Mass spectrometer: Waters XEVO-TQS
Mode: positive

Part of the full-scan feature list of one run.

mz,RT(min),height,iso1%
313.077,18.37,4.1e6,-
165.025,18.37,4.1e6,-
141.982,18.37,3.7e6,-
314.101,18.37,3.7e6,-
130.141,18.37,3.5e6,-
226.857,18.42,4.3e6,-
278.512,18.42,4.2e6,-
337.912,18.42,4.1e6,-
152.160,18.42,3.7e6,-
367.996,18.42,3.2e6,-
170.978,18.47,4.6e6,-
125.916,18.47,4.2e6,-
113.883,18.47,4.0e6,-
227.113,18.47,3.9e6,-
118.043,18.47,3.7e6,-
226.985,18.47,3.7e6,-
228.138,18.53,4.7e6,-
136.926,18.53,4.0e6,-
137.118,18.53,4.0e6,-
354.234,18.53,3.9e6,-
153.952,18.58,4.5e6,-
275.312,18.58,4.1e6,-
312.821,18.58,4.0e6,-
166.690,18.58,3.9e6,-
167.778,18.58,3.8e6,-
158.176,18.63,3.7e6,-
354.170,18.63,3.6e6,-
111.066,18.63,3.5e6,-
137.886,18.63,3.5e6,-
152.992,18.63,3.5e6,-
194.917,18.69,4.6e6,-
118.171,18.69,4.5e6,-
275.888,18.69,4.5e6,-
136.990,18.69,4.4e6,-
191.013,18.69,4.4e6,-
295.218,18.69,4.3e6,-
195.237,18.69,4.3e6,-
353.978,18.69,4.3e6,-
276.208,18.69,4.1e6,-
346.361,18.69,4.0e6,-
